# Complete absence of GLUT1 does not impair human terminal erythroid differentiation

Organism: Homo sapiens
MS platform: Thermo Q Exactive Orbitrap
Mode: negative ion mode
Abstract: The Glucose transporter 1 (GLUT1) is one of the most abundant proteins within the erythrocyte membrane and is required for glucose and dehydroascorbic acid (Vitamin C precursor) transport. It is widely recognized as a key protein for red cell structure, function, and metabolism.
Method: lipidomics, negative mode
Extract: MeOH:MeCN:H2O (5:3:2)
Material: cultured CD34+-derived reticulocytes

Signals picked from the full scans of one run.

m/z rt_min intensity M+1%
417.3374 2.93 6.3e4 -
901.6657 2.93 6.2e4 -
199.0969 2.93 4.5e4 -
942.6080 2.93 4.0e4 -
337.2365 2.93 3.2e4 -
860.5654 2.94 1.5e5 50
804.5390 2.94 1.3e5 60
863.5849 2.94 1.3e5 41
778.5028 2.94 1.2e5 57
977.5516 2.94 6.9e4 48
453.1686 2.94 3.0e4 -
211.1698 2.94 2.1e4 -
462.2572 2.95 1.5e5 42
479.3742 2.95 7.8e4 -
844.5332 2.95 7.8e4 48
463.2649 2.95 7.5e4 55
786.5293 2.95 6.4e4 58
776.5109 2.95 3.9e4 -
976.5413 2.95 3.3e4 -
391.2856 2.95 2.8e4 -
451.3429 2.95 2.8e4 -
310.2752 2.95 1.5e5 -
1149.6917 2.95 6.6e4 54
383.3531 2.95 6.5e4 -
792.4931 2.95 5.1e4 -
488.2729 2.95 4.2e4 -
1287.7782 2.95 2.7e4 -
901.5455 2.96 1.3e5 54
749.5458 2.96 1.0e5 48
958.6006 2.96 8.3e4 53
721.5142 2.96 6.9e4 -
852.5455 2.96 5.8e4 -
944.6232 2.96 5.2e4 64
495.4420 2.96 4.9e4 -
704.4895 2.96 3.2e4 -
702.4717 2.96 2.7e4 -
664.4565 2.97 1.3e5 39
803.5636 2.97 1.3e5 -
634.2364 2.97 1.3e5 43
631.2618 2.97 6.5e4 -
125.0959 2.97 6.4e4 -
898.5824 2.97 6.4e4 55
587.4318 2.97 6.3e4 -
770.5344 2.97 5.5e4 -
912.5582 2.97 4.4e4 -
251.0594 2.97 3.4e4 -
519.2965 2.97 2.9e4 -
298.0467 2.97 2.7e4 -
389.2890 2.97 2.3e4 -
267.2329 2.97 2.3e4 -
746.1685 2.98 1.3e5 54
951.5370 2.98 1.2e5 59
1015.6266 2.98 1.1e5 63
967.5714 2.98 1.1e5 58
607.4208 2.98 7.8e4 -
774.5287 2.98 7.2e4 48
543.4058 2.98 7.2e4 45
882.5863 2.98 7.2e4 55
828.4835 2.98 6.6e4 -
166.0394 2.98 6.0e4 -
638.4405 2.98 5.1e4 -
314.0781 2.98 4.8e4 -
241.0562 2.98 3.8e4 -
437.2081 2.98 2.6e4 -
141.0657 2.98 2.2e4 -
465.4312 2.99 1.3e5 31
519.1727 2.99 1.0e5 -
782.2921 2.99 8.4e4 -
812.5443 2.99 6.0e4 56
820.5685 2.99 5.3e4 -
213.1127 2.99 2.6e4 -
190.0979 2.99 2.5e4 -
776.5015 2.99 2.3e4 -
191.1070 2.99 2.1e4 -
775.5620 3.00 1.1e5 45
335.2957 3.00 1.0e5 -
459.3481 3.00 7.2e4 -
795.9333 3.00 5.9e4 -
808.5254 3.00 5.4e4 -
804.5728 3.00 5.0e4 -
915.5788 3.00 4.7e4 -
613.4480 3.00 4.4e4 -
890.6134 3.00 3.9e4 -
601.4477 3.01 1.4e5 -
835.5450 3.01 1.2e5 55
992.6812 3.01 1.1e5 65
841.5035 3.01 9.3e4 -
728.4883 3.01 8.3e4 -
569.4225 3.01 7.2e4 52
296.2595 3.01 7.0e4 -
888.5972 3.01 4.5e4 49
842.5553 3.01 4.4e4 67
700.4927 3.01 3.0e4 -
827.5659 3.01 2.8e4 -
807.5593 3.01 2.4e4 -
817.5795 3.02 1.7e5 -
929.5807 3.02 1.5e5 77
992.5746 3.02 1.2e5 70
833.5318 3.02 7.6e4 -
1089.5619 3.02 7.2e4 -
391.3054 3.02 5.4e4 -
231.0868 3.02 2.5e4 -
768.4899 3.02 2.3e4 -
450.2969 3.02 2.0e4 -
239.2013 3.02 2.0e4 -
329.2881 3.03 1.8e5 21
732.5145 3.03 1.6e5 48
774.4937 3.03 1.3e5 -
854.4987 3.03 1.2e5 67
756.5179 3.03 1.2e5 42
461.3638 3.03 1.1e5 -
757.9158 3.03 7.9e4 -
763.5609 3.03 4.8e4 -
323.2955 3.03 3.5e4 -
221.1542 3.03 2.6e4 -
243.1600 3.03 2.6e4 -
257.1030 3.03 2.2e4 -
225.1856 3.03 2.2e4 -
227.9893 3.03 2.1e4 -
127.0500 3.03 1.8e4 -
814.5608 3.04 1.4e5 -
905.5197 3.04 8.6e4 68
704.4880 3.04 6.2e4 -
785.5552 3.04 4.5e4 -
928.6297 3.04 2.8e4 -
583.4383 3.04 2.4e4 -
485.3638 3.05 1.8e5 35
711.4574 3.05 6.9e4 -
375.2936 3.05 6.0e4 -
1151.7069 3.05 6.0e4 -
443.2475 3.05 5.6e4 -
852.4803 3.05 4.9e4 -
927.5365 3.05 4.5e4 -
729.5537 3.05 3.1e4 -
657.4963 3.05 3.1e4 -
146.8622 3.05 2.3e4 -
163.0602 3.05 2.0e4 -
313.1658 3.05 1.8e4 -
844.5709 3.06 1.4e5 51
704.3149 3.06 1.3e5 55
555.4059 3.06 1.0e5 -
1050.6166 3.06 9.7e4 68
881.5198 3.06 9.1e4 61
824.5091 3.06 8.6e4 -
725.3517 3.06 7.0e4 -
780.4824 3.06 5.7e4 -
742.5037 3.06 3.8e4 -
593.5150 3.06 2.1e4 -
313.2384 3.06 1.9e4 -
615.4633 3.06 1.6e5 43
843.5187 3.06 1.4e5 61
557.4217 3.06 1.1e5 43
743.4855 3.06 9.2e4 -
627.4634 3.06 6.5e4 -
701.2858 3.06 5.8e4 -
767.4865 3.06 4.0e4 -
208.9496 3.06 2.7e4 -
707.5352 3.07 6.4e4 -
578.4193 3.07 4.7e4 -
818.5904 3.08 1.3e5 50
714.5081 3.08 1.1e5 42
961.6050 3.09 1.7e5 -
580.3391 3.09 1.2e5 -
907.5349 3.09 1.1e5 -
856.5125 3.09 9.1e4 -
597.4534 3.09 8.4e4 -
842.5916 3.09 8.2e4 51
844.6070 3.09 7.1e4 -
787.5705 3.09 6.2e4 -
828.5761 3.09 5.6e4 -
849.6034 3.09 3.8e4 -
219.9771 3.09 2.8e4 -
145.0858 3.09 2.5e4 -
740.5230 3.11 8.9e4 50
762.5082 3.11 8.1e4 62
240.0581 3.11 7.4e4 -
830.5909 3.11 5.3e4 43
197.1540 3.11 2.7e4 -
303.2329 3.11 2.2e4 -
250.1446 3.12 1.4e5 -
757.5509 3.12 1.3e5 -
629.4790 3.12 8.7e4 -
1020.7124 3.12 6.8e4 -
1010.5841 3.12 4.2e4 -
693.4500 3.12 3.9e4 -
153.8675 3.12 3.0e4 -
866.5912 3.12 2.9e4 -
315.1450 3.12 2.8e4 -
1125.6880 3.13 1.7e5 69
985.6043 3.13 1.6e5 80
863.5760 3.13 1.1e5 55
775.5606 3.13 1.1e5 -
885.6036 3.13 6.5e4 -
1049.6034 3.13 6.2e4 -
942.6052 3.13 6.0e4 50
432.3607 3.13 6.0e4 -
537.4886 3.13 5.4e4 -
786.5646 3.13 5.3e4 -
559.4006 3.13 4.9e4 -
820.6049 3.13 4.1e4 -
